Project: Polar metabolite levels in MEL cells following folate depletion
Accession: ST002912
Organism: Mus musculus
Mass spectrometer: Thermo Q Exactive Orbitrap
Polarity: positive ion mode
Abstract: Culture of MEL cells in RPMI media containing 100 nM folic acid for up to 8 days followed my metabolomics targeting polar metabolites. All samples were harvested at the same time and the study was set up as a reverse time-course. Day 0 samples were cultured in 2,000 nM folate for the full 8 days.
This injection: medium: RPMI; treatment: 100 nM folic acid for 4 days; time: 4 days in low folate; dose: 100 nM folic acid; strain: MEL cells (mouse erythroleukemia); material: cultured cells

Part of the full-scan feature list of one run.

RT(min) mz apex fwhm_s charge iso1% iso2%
11.46 305.000 8.6e4 13 - - -
11.46 156.990 7.7e4 9 - - -
11.50 277.103 6.2e5 10 1 11 -
11.50 334.035 4.1e5 13 1 9 2
11.50 351.068 1.8e5 19 - - -
11.50 397.096 1.4e5 14 1 10 -
11.50 204.027 1.2e5 16 - - -
11.50 208.982 9.8e4 14 - - -
11.50 243.072 9.5e4 16 - - -
11.50 248.076 8.0e4 12 - - -
11.50 313.143 7.8e4 166 1 32 -
11.50 537.099 7.4e4 12 2 46 -
11.50 131.118 7.3e4 112 - - -
11.50 83.060 5.8e4 49 - - -
11.54 404.025 4.3e5 14 1 10 -
11.54 206.152 1.4e5 26 - - -
11.54 206.113 1.0e5 37 - - -
11.55 484.276 6.9e5 16 1 21 5
11.55 336.140 2.7e5 11 1 14 -
11.55 262.139 1.4e5 11 - - -
11.55 492.062 6.0e4 12 - - -
11.57 291.082 2.5e5 12 1 10 -
11.57 188.176 7.2e4 47 - - -
11.57 374.155 6.1e4 10 - - -
11.59 313.064 7.2e4 13 - - -
11.61 290.146 4.8e5 14 1 12 -
11.61 263.087 4.5e5 11 - - -
11.61 330.073 1.4e5 38 - - -
11.61 142.948 9.9e4 26 - - -
11.61 204.147 6.5e4 16 - - -
11.69 433.113 1.8e5 15 1 17 -
11.69 360.140 7.7e4 13 - - -
11.69 645.131 6.6e4 16 - - -
11.69 128.953 5.7e4 19 - - -
11.73 249.071 6.4e4 12 - - -
11.77 186.149 8.9e4 379 - - -
11.77 340.080 8.6e4 22 - - -
11.77 308.109 5.7e4 10 - - -
11.79 511.947 1.5e5 10 1 27 19
11.79 505.943 9.6e4 12 - - -
11.79 520.100 7.4e4 12 - - -
11.79 449.986 5.7e4 13 - - -
11.81 506.993 1.9e5 13 - - -
11.81 290.098 1.8e5 15 1 6 -
11.81 746.098 1.4e5 19 - - -
11.81 530.993 1.0e5 11 1 31 -
11.81 241.154 8.2e4 201 - - -
11.81 186.136 5.9e4 23 - - -
11.83 388.030 2.8e5 15 1 14 -
11.83 344.108 2.5e5 13 1 14 -
11.83 371.265 2.0e5 20 - - -
11.83 507.976 7.7e4 14 - - -
11.85 407.086 7.8e5 12 1 12 2
11.85 180.087 3.9e5 99 - - -
11.85 745.201 1.5e5 14 - - -
11.85 308.064 1.0e5 13 - - -
11.85 257.233 5.7e4 47 - - -
11.87 373.104 7.7e4 15 2 47 -
11.89 168.990 2.4e5 14 - - -
11.89 234.077 1.7e5 19 - - -
11.89 238.038 1.7e5 16 - - -
11.89 112.050 1.7e5 14 - - -
11.89 657.122 1.2e5 16 - - -
11.89 250.051 1.0e5 10 - - -
11.89 150.979 9.6e4 12 - - -
11.89 612.126 6.5e4 12 - - -
11.90 308.584 4.6e5 12 - - -
11.92 308.081 5.9e5 10 1 14 -
11.92 454.097 3.8e5 13 1 14 -
11.92 651.112 2.8e5 16 1 26 -
11.92 619.165 2.5e5 14 - - -
11.92 259.092 2.0e5 10 1 13 -
11.92 638.144 2.0e5 12 - - -
11.92 399.144 1.3e5 40 - - -
11.92 89.107 1.2e5 51 - - -
11.92 760.584 1.1e5 32 1 48 -
11.92 245.233 9.2e4 16 - - -
11.92 669.078 7.8e4 16 - - -
11.92 675.070 6.6e4 9 - - -
11.92 70.571 6.3e4 9 - - -
11.92 677.068 5.7e4 12 - - -
11.94 262.050 3.2e5 26 - - -
11.94 484.116 2.3e5 13 1 19 -
11.94 326.056 9.9e4 10 - - -
11.94 464.097 5.9e4 21 - - -
11.96 590.089 6.1e5 14 1 17 -
11.96 157.170 5.5e5 89 - - -
11.96 162.076 2.7e5 120 - - -
11.96 306.075 6.7e4 13 - - -
11.98 298.187 9.1e4 10 - - -
12.00 375.223 1.5e5 15 1 9 -
12.00 556.137 1.2e5 12 - - -
12.00 487.950 7.9e4 12 - - -
12.02 259.021 2.2e5 14 - - -
12.04 245.076 1.9e5 14 - - -
12.04 152.057 5.7e4 19 - - -
12.06 465.981 1.5e5 14 - - -
12.08 339.264 3.0e5 456 1 23 -
12.08 277.031 1.3e5 13 - - -
12.08 188.115 1.2e5 14 - - -
12.08 253.103 8.3e4 26 - - -
12.08 529.928 7.9e4 13 - - -
12.08 358.233 6.5e4 40 - - -
12.08 380.075 5.9e4 12 - - -
12.10 383.399 7.1e5 62 1 29 4
12.10 520.971 4.5e5 13 1 24 14
12.12 243.026 4.6e5 16 - - -
12.12 405.009 2.4e5 15 1 13 -
12.12 604.922 9.5e4 16 - - -
12.12 530.034 8.8e4 15 1 12 -
12.12 544.902 7.0e4 14 - - -
12.12 541.983 7.0e4 14 1 18 -
12.12 325.043 6.8e4 17 - - -
12.12 530.925 6.2e4 14 - - -
12.12 537.899 5.5e4 12 - - -
12.14 528.925 3.0e5 15 - - -
12.14 522.922 2.2e5 10 - - -
12.14 479.981 6.6e4 16 - - -
12.16 524.955 7.6e5 14 1 16 14
12.16 563.949 5.4e5 14 1 10 -
12.16 239.139 5.0e5 220 - - -
12.16 422.036 4.6e5 16 1 12 -
12.16 194.085 3.3e5 164 - - -
12.16 225.016 2.3e5 19 - - -
12.16 200.164 1.7e5 346 - - -
12.16 97.029 1.6e5 16 - - -
12.16 97.027 1.4e5 16 - - -
12.16 343.007 1.3e5 13 - - -
12.16 127.039 1.3e5 16 - - -
12.16 372.238 1.2e5 141 1 25 -
12.16 564.998 1.0e5 16 - - -
12.16 403.999 9.8e4 12 - - -
12.16 968.943 9.6e4 14 - - -
12.16 990.913 9.5e4 12 - - -
12.16 540.933 9.1e4 13 - - -
12.16 569.954 8.2e4 14 - - -
12.16 125.038 7.2e4 28 - - -
12.16 141.051 6.9e4 37 - - -
12.16 232.092 6.9e4 100 - - -
12.16 212.087 6.1e4 26 - - -
12.16 277.179 5.8e4 10 - - -
12.17 416.985 2.0e5 17 - - -
12.17 340.019 1.2e5 35 - - -
12.17 419.976 1.1e5 10 - - -
12.19 228.196 7.3e5 314 - - -
12.19 824.971 2.3e5 14 - - -
12.19 846.940 1.9e5 14 1 25 -
12.19 358.029 1.5e5 15 - - -
12.19 214.099 6.9e4 46 - - -
12.19 400.970 6.9e4 16 - - -
12.19 212.084 6.8e4 46 - - -
12.19 266.966 6.6e4 26 - - -
12.19 98.984 6.3e4 19 - - -
12.19 386.061 6.1e4 10 - - -
12.19 466.013 5.8e4 19 - - -
12.19 124.041 5.6e4 23 - - -
12.19 663.453 5.6e4 16 - - -
12.23 276.195 5.2e5 387 - - -
12.23 417.970 4.8e5 14 1 6 -
12.23 362.985 3.5e5 16 - - -
12.23 342.006 3.1e5 14 - - -
12.23 698.971 3.0e5 12 1 26 -
12.23 272.007 2.6e5 13 - - -
12.23 439.939 1.8e5 12 1 14 -
12.23 621.938 1.4e5 12 - - -
12.23 257.153 1.2e5 37 - - -
12.23 313.034 1.2e5 12 - - -
12.23 289.248 1.1e5 451 - - -
12.23 176.994 8.4e4 14 - - -
12.23 456.966 8.3e4 14 1 14 -
12.23 434.996 7.9e4 13 - - -
12.23 680.998 7.2e4 9 - - -
12.23 554.999 7.2e4 12 - - -
12.23 365.049 7.1e4 14 - - -
12.23 240.142 6.4e4 198 - - -
12.23 129.018 6.1e4 9 - - -
12.23 338.039 6.1e4 10 - - -
12.23 316.284 5.9e4 143 - - -
12.25 292.982 3.1e5 14 1 8 -
12.27 193.034 1.8e5 14 - - -
12.27 139.002 1.2e5 12 - - -
12.27 175.024 1.0e5 9 - - -
12.27 147.029 9.3e4 9 - - -
12.27 218.974 8.3e4 12 - - -
12.27 312.971 7.6e4 8 - - -
12.27 353.997 6.3e4 7 - - -
12.27 407.043 5.5e4 9 - - -
12.29 314.963 7.0e4 15 - - -
12.31 274.040 3.5e5 13 1 16 14
12.31 360.068 1.6e5 10 - - -
12.31 230.990 1.4e5 14 - - -
12.31 278.012 1.2e5 14 - - -
12.31 407.030 1.1e5 9 1 37 -
12.33 364.202 2.1e5 14 2 46 -
12.35 371.013 5.7e5 13 1 7 -
12.35 284.196 5.6e5 97 - - -
12.35 353.003 5.2e5 14 - - -
12.35 128.107 3.6e5 532 - - -
12.35 172.133 3.1e5 524 - - -
12.35 244.190 1.8e5 370 - - -
